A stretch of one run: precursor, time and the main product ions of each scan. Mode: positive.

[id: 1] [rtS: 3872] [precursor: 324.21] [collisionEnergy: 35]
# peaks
[212.134] 32;
[234.092] 16;
[268.225] 1000;
[287.948] 24;
[306.077] 16

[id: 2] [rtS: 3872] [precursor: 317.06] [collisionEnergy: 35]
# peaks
[153.171] 27;
[161.930] 23;
[227.042] 43;
[233.068] 15;
[239.210] 15;
[243.214] 19;
[255.157] 22;
[257.145] 38;
[261.060] 47;
[262.045] 27;
[271.131] 19;
[275.838] 24;
[285.164] 270;
[288.191] 20;
[289.267] 16;
[299.136] 47;
[302.107] 1000;
[302.979] 27

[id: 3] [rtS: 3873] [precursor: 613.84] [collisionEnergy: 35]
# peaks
[357.370] 144;
[416.371] 124;
[443.288] 1000;
[445.095] 72;
[475.072] 131;
[483.161] 542;
[484.882] 820;
[502.955] 59;
[553.012] 105;
[556.405] 227

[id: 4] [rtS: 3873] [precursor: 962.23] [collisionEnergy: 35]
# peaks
[645.248] 827;
[804.379] 791;
[943.633] 1000

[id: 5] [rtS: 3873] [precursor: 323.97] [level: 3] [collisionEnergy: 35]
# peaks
[173.906] 21;
[186.060] 161;
[197.998] 27;
[209.923] 15;
[227.902] 115;
[233.964] 817;
[239.903] 59;
[245.907] 14;
[252.050] 102;
[258.167] 59;
[264.170] 64;
[270.119] 236;
[281.450] 26;
[288.050] 1000;
[305.919] 284

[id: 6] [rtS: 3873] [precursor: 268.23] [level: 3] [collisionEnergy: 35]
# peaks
[121.056] 12;
[212.125] 1000;
[237.970] 10;
[252.077] 90

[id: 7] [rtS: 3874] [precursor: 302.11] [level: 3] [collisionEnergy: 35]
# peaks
[116.006] 44;
[120.913] 74;
[152.934] 73;
[216.976] 34;
[228.064] 63;
[245.337] 19;
[246.220] 54;
[256.483] 71;
[257.165] 47;
[273.009] 127;
[273.993] 1000;
[275.132] 98;
[284.067] 148;
[285.143] 218

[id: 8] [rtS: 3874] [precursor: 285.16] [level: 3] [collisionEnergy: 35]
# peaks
[228.913] 71;
[256.969] 1000

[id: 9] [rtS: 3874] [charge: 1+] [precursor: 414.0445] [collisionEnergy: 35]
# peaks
[294.081] 98;
[301.219] 13;
[305.939] 17;
[324.001] 1000;
[377.894] 21;
[395.120] 32;
[395.910] 140

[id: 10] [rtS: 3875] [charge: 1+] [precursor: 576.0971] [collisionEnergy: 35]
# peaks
[396.021] 332;
[455.140] 235;
[486.053] 648;
[513.391] 159;
[530.317] 1000

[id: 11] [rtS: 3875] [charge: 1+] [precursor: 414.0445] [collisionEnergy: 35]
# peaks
[178.809] 41;
[212.804] 27;
[227.063] 27;
[255.151] 41;
[264.889] 46;
[285.092] 74;
[295.137] 49;
[301.009] 38;
[323.981] 323;
[325.097] 1000;
[326.742] 42;
[354.086] 42;
[355.099] 42;
[367.786] 47;
[378.407] 45;
[379.439] 100;
[383.269] 43;
[396.892] 531

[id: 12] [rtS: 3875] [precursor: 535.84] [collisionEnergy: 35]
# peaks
[231.132] 46;
[281.050] 62;
[352.033] 50;
[354.979] 365;
[356.075] 194;
[426.738] 196;
[452.196] 62;
[489.112] 73;
[517.501] 1000;
[519.146] 263;
[526.286] 560

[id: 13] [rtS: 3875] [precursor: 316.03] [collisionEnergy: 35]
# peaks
[96.853] 19;
[133.035] 36;
[139.084] 122;
[161.024] 26;
[165.151] 41;
[195.081] 25;
[203.049] 33;
[261.223] 132;
[267.244] 60;
[270.882] 69;
[274.105] 54;
[275.156] 99;
[285.064] 258;
[288.117] 27;
[297.047] 63;
[298.283] 125;
[299.138] 157;
[302.177] 1000

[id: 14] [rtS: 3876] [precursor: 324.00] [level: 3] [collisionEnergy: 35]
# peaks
[186.002] 376;
[195.503] 44;
[203.878] 96;
[209.988] 38;
[211.964] 94;
[215.965] 193;
[233.964] 1000;
[247.054] 119;
[251.988] 153;
[256.121] 26;
[257.635] 133;
[263.852] 28;
[269.910] 261;
[287.980] 831;
[305.976] 854

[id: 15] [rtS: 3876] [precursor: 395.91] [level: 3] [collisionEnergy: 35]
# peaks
[337.430] 1000;
[339.052] 854

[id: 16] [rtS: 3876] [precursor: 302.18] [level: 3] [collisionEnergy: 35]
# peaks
[112.068] 17;
[121.111] 22;
[152.887] 158;
[166.240] 33;
[168.137] 27;
[203.246] 17;
[227.947] 60;
[229.062] 16;
[243.965] 32;
[246.236] 22;
[256.087] 50;
[257.008] 78;
[260.109] 68;
[273.179] 175;
[274.123] 1000;
[284.907] 242;
[285.532] 17

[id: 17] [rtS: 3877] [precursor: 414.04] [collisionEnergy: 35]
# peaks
[150.999] 56;
[226.941] 69;
[241.081] 166;
[244.250] 60;
[257.953] 57;
[268.935] 193;
[294.172] 90;
[301.192] 69;
[304.243] 88;
[307.204] 121;
[319.215] 107;
[324.153] 1000;
[352.124] 88;
[357.873] 113;
[373.377] 79;
[378.124] 109;
[395.438] 945;
[396.094] 495

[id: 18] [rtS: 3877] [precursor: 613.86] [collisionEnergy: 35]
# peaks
[390.425] 233;
[405.302] 271;
[434.256] 639;
[470.463] 226;
[516.586] 187;
[523.132] 409;
[540.473] 270;
[568.144] 1000;
[570.683] 331;
[595.420] 512

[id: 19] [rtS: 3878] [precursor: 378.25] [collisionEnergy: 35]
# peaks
[126.828] 363;
[134.902] 250;
[143.082] 281;
[192.186] 165;
[193.144] 189;
[198.160] 195;
[209.180] 435;
[227.026] 343;
[245.200] 349;
[257.239] 576;
[263.054] 296;
[314.780] 182;
[324.376] 185;
[334.183] 193;
[343.112] 296;
[349.863] 257;
[360.235] 1000;
[360.963] 543

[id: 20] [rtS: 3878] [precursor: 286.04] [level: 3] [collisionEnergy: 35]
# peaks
[258.030] 1000;
[259.181] 47;
[268.172] 14

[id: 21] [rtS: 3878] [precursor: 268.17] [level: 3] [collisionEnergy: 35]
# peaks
[212.073] 1000;
[252.062] 40

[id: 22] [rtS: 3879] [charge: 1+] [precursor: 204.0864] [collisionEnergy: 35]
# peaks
[97.006] 41;
[109.974] 11;
[113.930] 744;
[126.030] 226;
[126.943] 33;
[137.860] 353;
[143.984] 178;
[149.961] 73;
[156.104] 283;
[162.084] 26;
[167.955] 1000;
[186.006] 443

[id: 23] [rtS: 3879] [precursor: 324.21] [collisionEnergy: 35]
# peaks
[212.134] 41;
[268.212] 1000;
[306.315] 35

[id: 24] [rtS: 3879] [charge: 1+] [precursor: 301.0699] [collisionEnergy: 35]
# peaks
[259.091] 10;
[273.250] 11;
[283.161] 47;
[286.078] 1000;
[287.217] 56

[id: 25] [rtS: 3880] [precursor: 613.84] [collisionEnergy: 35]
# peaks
[204.793] 94;
[214.034] 324;
[310.924] 291;
[314.173] 441;
[398.062] 110;
[435.329] 129;
[509.562] 510;
[524.235] 549;
[539.531] 809;
[567.189] 398;
[569.129] 441;
[582.491] 118;
[585.917] 423;
[594.692] 232;
[595.524] 1000;
[596.387] 349;
[597.235] 129

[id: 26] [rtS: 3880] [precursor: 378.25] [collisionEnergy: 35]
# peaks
[133.026] 165;
[136.865] 104;
[144.929] 96;
[161.149] 182;
[198.102] 135;
[273.157] 134;
[278.952] 295;
[288.292] 425;
[291.335] 104;
[294.723] 91;
[297.161] 248;
[332.192] 101;
[342.797] 325;
[348.369] 84;
[359.318] 127;
[360.179] 1000;
[361.098] 834;
[363.939] 389

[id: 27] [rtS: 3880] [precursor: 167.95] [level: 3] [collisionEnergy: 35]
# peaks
[69.331] 39;
[96.272] 19;
[97.868] 108;
[109.949] 1000;
[122.038] 344;
[123.667] 30;
[125.941] 750;
[127.115] 54;
[138.035] 452;
[139.934] 19;
[149.976] 674

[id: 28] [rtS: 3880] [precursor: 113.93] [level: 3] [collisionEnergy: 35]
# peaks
[95.881] 1000

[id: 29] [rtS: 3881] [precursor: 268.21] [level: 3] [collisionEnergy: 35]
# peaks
[184.035] 15;
[212.065] 1000;
[252.234] 42

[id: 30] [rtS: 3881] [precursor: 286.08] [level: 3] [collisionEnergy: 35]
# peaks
[258.161] 1000;
[259.134] 112

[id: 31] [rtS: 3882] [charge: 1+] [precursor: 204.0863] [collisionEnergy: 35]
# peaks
[71.943] 13;
[95.977] 189;
[96.881] 39;
[110.041] 15;
[113.950] 611;
[122.040] 17;
[125.928] 239;
[126.859] 46;
[137.974] 377;
[144.023] 86;
[149.944] 70;
[155.998] 144;
[167.948] 1000;
[186.085] 258;
[186.947] 13

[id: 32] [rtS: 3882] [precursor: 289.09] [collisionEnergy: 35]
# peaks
[124.906] 76;
[126.947] 776;
[146.883] 41;
[168.964] 37;
[171.069] 65;
[175.014] 56;
[193.039] 40;
[200.204] 138;
[203.108] 47;
[210.896] 92;
[218.849] 41;
[222.926] 103;
[225.161] 41;
[243.188] 96;
[253.027] 371;
[270.993] 1000;
[271.721] 87;
[280.074] 173

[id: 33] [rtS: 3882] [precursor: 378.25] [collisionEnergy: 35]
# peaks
[133.114] 84;
[154.861] 68;
[158.174] 103;
[166.216] 97;
[175.208] 154;
[179.040] 229;
[239.218] 108;
[250.082] 122;
[258.002] 85;
[266.302] 170;
[287.970] 237;
[289.281] 76;
[314.989] 67;
[318.140] 106;
[330.079] 72;
[343.010] 234;
[360.354] 1000;
[361.305] 180

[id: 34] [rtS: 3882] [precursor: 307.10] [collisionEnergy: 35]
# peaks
[99.907] 66;
[114.963] 135;
[127.067] 121;
[144.854] 572;
[161.108] 48;
[186.845] 130;
[187.935] 108;
[220.019] 30;
[244.228] 75;
[253.159] 129;
[258.235] 137;
[260.716] 77;
[265.010] 88;
[270.970] 176;
[276.996] 77;
[279.042] 546;
[289.134] 1000

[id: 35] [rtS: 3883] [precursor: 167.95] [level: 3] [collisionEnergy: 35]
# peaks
[68.349] 44;
[98.133] 11;
[109.165] 17;
[109.983] 1000;
[122.097] 135;
[126.049] 997;
[127.026] 84;
[137.907] 461;
[150.057] 679

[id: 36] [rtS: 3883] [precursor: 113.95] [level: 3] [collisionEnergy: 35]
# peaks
[69.985] 86;
[86.856] 51;
[95.850] 1000

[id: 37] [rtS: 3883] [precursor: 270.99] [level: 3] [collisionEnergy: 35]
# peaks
[132.750] 84;
[139.183] 183;
[168.794] 538;
[181.159] 307;
[183.051] 183;
[207.002] 373;
[211.067] 177;
[225.085] 67;
[234.940] 1000;
[252.941] 719

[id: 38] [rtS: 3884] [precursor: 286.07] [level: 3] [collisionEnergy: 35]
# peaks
[138.839] 20;
[153.203] 12;
[258.133] 1000;
[259.188] 67

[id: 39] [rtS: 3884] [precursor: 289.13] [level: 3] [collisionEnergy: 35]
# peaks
[126.788] 374;
[144.802] 69;
[169.108] 174;
[175.962] 145;
[180.940] 181;
[193.098] 241;
[199.154] 255;
[213.173] 121;
[229.287] 98;
[243.069] 76;
[251.248] 98;
[253.174] 341;
[260.852] 511;
[271.165] 1000

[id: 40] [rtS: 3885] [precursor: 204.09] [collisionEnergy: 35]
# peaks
[83.949] 22;
[95.947] 157;
[96.909] 14;
[109.995] 21;
[113.967] 680;
[121.978] 12;
[126.003] 238;
[126.986] 30;
[137.908] 340;
[143.981] 235;
[145.003] 21;
[149.993] 103;
[155.978] 280;
[161.985] 16;
[163.044] 12;
[167.922] 1000;
[174.100] 14;
[185.969] 422

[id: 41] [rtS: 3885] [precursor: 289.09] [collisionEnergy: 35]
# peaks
[87.971] 11;
[106.053] 20;
[126.994] 636;
[168.829] 23;
[171.199] 12;
[172.941] 42;
[180.980] 46;
[183.122] 25;
[188.824] 20;
[199.003] 49;
[200.060] 39;
[208.177] 14;
[210.876] 26;
[223.125] 125;
[235.131] 37;
[243.172] 60;
[253.001] 157;
[271.075] 1000

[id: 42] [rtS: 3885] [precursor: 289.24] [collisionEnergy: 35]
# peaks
[110.110] 14;
[112.884] 14;
[127.035] 349;
[144.977] 118;
[170.893] 20;
[185.147] 34;
[193.219] 20;
[207.249] 23;
[210.783] 18;
[215.185] 28;
[241.019] 22;
[243.186] 40;
[253.168] 135;
[261.225] 34;
[271.067] 1000;
[272.777] 68;
[280.155] 130;
[280.898] 45

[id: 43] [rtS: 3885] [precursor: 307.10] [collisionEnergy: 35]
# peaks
[130.999] 45;
[145.012] 393;
[180.906] 56;
[195.149] 57;
[207.150] 112;
[217.068] 161;
[221.145] 55;
[224.874] 45;
[240.992] 109;
[243.103] 58;
[249.151] 45;
[253.068] 103;
[259.214] 54;
[271.185] 293;
[278.974] 63;
[288.191] 174;
[289.129] 1000;
[297.827] 44

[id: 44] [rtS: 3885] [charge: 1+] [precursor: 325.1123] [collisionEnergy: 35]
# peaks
[145.069] 42;
[152.074] 101;
[212.048] 42;
[214.958] 29;
[223.096] 33;
[226.179] 50;
[242.002] 49;
[245.083] 70;
[254.109] 65;
[258.265] 36;
[258.954] 40;
[269.173] 1000;
[270.157] 365;
[272.190] 245;
[275.753] 66;
[285.325] 84;
[290.074] 282;
[308.216] 409

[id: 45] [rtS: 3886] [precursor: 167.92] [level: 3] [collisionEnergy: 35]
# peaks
[70.088] 13;
[97.923] 34;
[109.880] 1000;
[121.989] 46;
[125.951] 179;
[127.016] 109;
[138.006] 270;
[150.061] 534

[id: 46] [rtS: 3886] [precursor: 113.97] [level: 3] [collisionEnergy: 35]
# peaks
[95.915] 1000

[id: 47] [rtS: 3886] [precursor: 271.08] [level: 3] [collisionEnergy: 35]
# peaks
[235.075] 153;
[253.161] 1000

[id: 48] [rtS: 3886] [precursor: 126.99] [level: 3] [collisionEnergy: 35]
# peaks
[98.940] 1000

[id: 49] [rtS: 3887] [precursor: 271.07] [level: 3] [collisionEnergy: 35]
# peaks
[98.930] 43;
[110.983] 40;
[122.831] 18;
[125.062] 61;
[127.111] 55;
[137.046] 39;
[139.131] 130;
[157.118] 70;
[165.036] 79;
[183.285] 27;
[193.138] 74;
[198.767] 40;
[206.705] 36;
[222.975] 65;
[225.176] 145;
[235.100] 430;
[243.013] 151;
[253.105] 1000

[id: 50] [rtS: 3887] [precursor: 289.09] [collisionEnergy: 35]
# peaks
[96.869] 45;
[126.961] 196;
[165.114] 32;
[169.039] 27;
[190.159] 48;
[193.143] 42;
[195.042] 30;
[198.914] 31;
[205.074] 29;
[208.118] 62;
[223.130] 23;
[228.905] 52;
[231.250] 29;
[247.262] 46;
[251.018] 25;
[253.160] 123;
[271.066] 1000;
[280.211] 113

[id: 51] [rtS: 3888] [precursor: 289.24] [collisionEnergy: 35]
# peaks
[126.965] 288;
[145.059] 29;
[155.039] 31;
[163.050] 28;
[167.081] 19;
[186.855] 18;
[211.101] 46;
[222.950] 21;
[240.791] 53;
[243.055] 46;
[246.919] 29;
[248.057] 19;
[253.156] 243;
[258.929] 22;
[261.065] 31;
[271.077] 1000;
[271.937] 38;
[280.060] 69

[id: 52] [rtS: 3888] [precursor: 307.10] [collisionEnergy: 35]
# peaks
[117.045] 60;
[126.958] 88;
[144.991] 725;
[181.026] 109;
[204.180] 65;
[211.214] 54;
[218.991] 71;
[222.116] 80;
[239.945] 75;
[245.024] 85;
[261.090] 58;
[263.240] 301;
[271.203] 304;
[278.257] 58;
[278.998] 114;
[289.139] 1000;
[298.229] 56;
[303.267] 125

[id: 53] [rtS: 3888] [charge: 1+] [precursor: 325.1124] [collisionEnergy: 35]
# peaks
[163.810] 90;
[231.266] 86;
[236.137] 490;
[248.228] 89;
[254.170] 167;
[259.234] 101;
[260.097] 103;
[268.146] 225;
[269.224] 1000;
[270.166] 681;
[272.002] 236;
[285.219] 220;
[287.230] 130;
[290.136] 743;
[308.205] 622;
[309.263] 106;
[311.117] 131;
[311.979] 114

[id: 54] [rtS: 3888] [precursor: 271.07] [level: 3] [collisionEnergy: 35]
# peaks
[127.151] 532;
[155.218] 325;
[156.680] 105;
[172.744] 551;
[211.221] 354;
[235.173] 712;
[253.245] 1000

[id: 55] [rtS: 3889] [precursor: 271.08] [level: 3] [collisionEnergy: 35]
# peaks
[166.896] 104;
[171.041] 86;
[177.057] 112;
[181.222] 74;
[182.894] 55;
[192.557] 102;
[211.100] 224;
[215.192] 26;
[217.347] 238;
[225.070] 55;
[228.819] 26;
[235.159] 292;
[243.187] 19;
[253.213] 1000

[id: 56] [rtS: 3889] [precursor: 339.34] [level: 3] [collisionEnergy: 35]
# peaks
[118.915] 42;
[147.258] 52;
[163.113] 29;
[177.064] 79;
[183.262] 44;
[195.359] 41;
[197.079] 60;
[201.129] 54;
[203.411] 47;
[209.248] 80;
[213.174] 78;
[227.235] 218;
[285.385] 110;
[293.266] 223;
[301.090] 26;
[303.250] 349;
[320.742] 324;
[321.394] 1000

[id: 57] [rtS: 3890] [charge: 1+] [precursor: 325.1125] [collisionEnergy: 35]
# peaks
[126.960] 33;
[144.944] 63;
[162.920] 106;
[212.024] 23;
[216.760] 44;
[229.059] 18;
[235.197] 16;
[246.950] 77;
[253.056] 73;
[258.257] 67;
[258.974] 76;
[265.188] 24;
[268.092] 781;
[269.128] 500;
[271.074] 175;
[279.096] 22;
[288.939] 1000;
[307.148] 325

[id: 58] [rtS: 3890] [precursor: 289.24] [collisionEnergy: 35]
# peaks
[126.999] 262;
[144.999] 50;
[153.116] 32;
[162.919] 31;
[192.998] 33;
[199.234] 83;
[200.093] 130;
[206.960] 42;
[211.121] 57;
[213.085] 31;
[223.100] 44;
[229.003] 38;
[243.206] 74;
[253.072] 161;
[261.260] 44;
[271.039] 1000;
[272.158] 29;
[280.051] 189

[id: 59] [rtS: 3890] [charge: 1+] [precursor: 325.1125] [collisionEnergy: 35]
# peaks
[178.023] 36;
[210.109] 52;
[214.935] 88;
[218.148] 70;
[233.993] 59;
[236.014] 97;
[248.202] 88;
[268.202] 236;
[269.139] 894;
[270.271] 173;
[272.130] 277;
[280.216] 47;
[285.022] 34;
[288.776] 72;
[290.056] 1000;
[308.187] 555;
[309.067] 58;
[317.335] 33

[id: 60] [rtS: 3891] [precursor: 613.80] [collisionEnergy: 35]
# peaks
[313.372] 274;
[379.152] 611;
[394.165] 354;
[406.236] 406;
[432.462] 353;
[433.374] 321;
[434.121] 273;
[451.179] 177;
[508.327] 479;
[521.994] 402;
[523.443] 645;
[532.153] 563;
[540.863] 500;
[553.836] 1000;
[595.379] 755;
[596.423] 685

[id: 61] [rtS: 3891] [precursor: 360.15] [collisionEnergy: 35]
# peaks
[140.955] 41;
[163.022] 50;
[179.996] 83;
[192.795] 92;
[210.961] 48;
[221.181] 45;
[223.211] 84;
[235.108] 92;
[241.184] 56;
[251.236] 55;
[270.783] 41;
[289.048] 130;
[322.362] 40;
[324.908] 848;
[330.114] 70;
[332.227] 118;
[341.172] 108;
[343.130] 1000

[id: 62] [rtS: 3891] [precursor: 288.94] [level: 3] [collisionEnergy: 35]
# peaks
[134.899] 179;
[141.029] 296;
[151.160] 284;
[163.114] 248;
[167.027] 148;
[205.258] 123;
[247.283] 715;
[253.041] 333;
[271.162] 1000

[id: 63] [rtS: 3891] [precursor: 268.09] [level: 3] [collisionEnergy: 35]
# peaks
[183.416] 18;
[184.210] 20;
[212.041] 1000;
[252.191] 41

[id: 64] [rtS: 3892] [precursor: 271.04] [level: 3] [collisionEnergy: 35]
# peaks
[97.077] 51;
[127.049] 142;
[137.055] 49;
[164.895] 31;
[167.052] 38;
[189.558] 246;
[205.063] 31;
[207.202] 92;
[220.501] 113;
[223.600] 122;
[225.969] 56;
[235.105] 223;
[243.107] 279;
[253.214] 1000

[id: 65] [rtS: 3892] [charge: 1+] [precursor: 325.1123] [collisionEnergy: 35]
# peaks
[162.890] 108;
[198.953] 23;
[214.810] 27;
[217.011] 39;
[225.085] 26;
[247.092] 33;
[252.893] 104;
[258.326] 105;
[259.095] 144;
[260.972] 29;
[268.154] 965;
[269.239] 587;
[270.890] 369;
[279.165] 44;
[283.165] 25;
[288.265] 180;
[289.013] 1000;
[307.143] 329

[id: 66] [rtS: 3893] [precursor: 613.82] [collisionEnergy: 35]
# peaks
[283.935] 245;
[440.326] 1000;
[509.153] 358;
[539.684] 284;
[577.310] 679;
[595.285] 851

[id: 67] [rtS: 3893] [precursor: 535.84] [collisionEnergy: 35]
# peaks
[240.040] 241;
[255.108] 561;
[305.293] 220;
[356.103] 1000;
[406.053] 381;
[457.263] 212;
[475.101] 413;
[477.329] 331;
[491.780] 302;
[505.526] 110;
[517.240] 326;
[518.349] 480

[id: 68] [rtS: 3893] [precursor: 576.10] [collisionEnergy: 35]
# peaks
[279.108] 175;
[372.018] 134;
[372.985] 184;
[396.126] 547;
[413.073] 151;
[439.210] 268;
[456.266] 291;
[485.951] 991;
[486.804] 188;
[491.383] 365;
[507.339] 127;
[529.610] 141;
[531.606] 281;
[539.605] 308;
[540.294] 295;
[557.316] 872;
[558.225] 1000;
[560.807] 360

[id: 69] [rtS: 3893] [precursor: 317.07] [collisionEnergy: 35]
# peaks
[105.111] 18;
[123.078] 19;
[150.926] 24;
[200.031] 26;
[223.062] 27;
[229.110] 29;
[257.063] 33;
[261.133] 106;
[271.204] 57;
[272.896] 16;
[275.850] 19;
[280.285] 26;
[285.154] 229;
[286.210] 17;
[298.220] 49;
[299.343] 131;
[302.117] 1000;
[303.156] 71

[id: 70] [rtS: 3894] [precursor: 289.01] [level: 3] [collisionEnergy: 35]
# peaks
[90.005] 94;
[127.024] 126;
[134.900] 51;
[149.092] 60;
[162.914] 85;
[211.138] 161;
[223.051] 130;
[228.873] 382;
[253.282] 312;
[271.049] 1000

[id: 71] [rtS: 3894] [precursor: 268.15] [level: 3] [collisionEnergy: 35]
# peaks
[212.129] 1000;
[252.046] 14

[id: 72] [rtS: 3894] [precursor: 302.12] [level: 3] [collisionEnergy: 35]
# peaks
[120.859] 21;
[152.974] 72;
[169.024] 22;
[199.774] 13;
[202.006] 18;
[227.973] 131;
[229.073] 70;
[239.226] 32;
[246.144] 88;
[256.152] 12;
[257.092] 144;
[273.118] 79;
[274.071] 1000;
[275.038] 43;
[284.134] 115;
[285.221] 262;
[286.225] 10;
[287.063] 14

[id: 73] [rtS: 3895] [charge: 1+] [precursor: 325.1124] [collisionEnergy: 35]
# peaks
[127.043] 32;
[144.983] 60;
[162.170] 16;
[162.994] 84;
[212.220] 48;
[213.141] 23;
[225.107] 14;
[228.962] 13;
[241.085] 30;
[246.964] 22;
[253.066] 98;
[259.003] 80;
[268.187] 948;
[269.246] 534;
[271.099] 221;
[279.006] 31;
[288.825] 1000;
[307.097] 226

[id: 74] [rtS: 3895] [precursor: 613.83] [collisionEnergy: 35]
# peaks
[293.178] 109;
[301.251] 86;
[322.082] 80;
[450.399] 386;
[452.399] 113;
[468.369] 473;
[470.162] 102;
[493.037] 231;
[497.310] 163;
[510.415] 149;
[539.634] 287;
[567.195] 160;
[569.383] 202;
[572.117] 245;
[577.510] 137;
[582.832] 114;
[596.269] 1000;
[599.376] 141

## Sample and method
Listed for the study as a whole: food metagenome, blank sample
Mass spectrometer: LTQ-FT (Thermo Fisher Scientific)
This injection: organism: food metagenome; food: Honey
Study: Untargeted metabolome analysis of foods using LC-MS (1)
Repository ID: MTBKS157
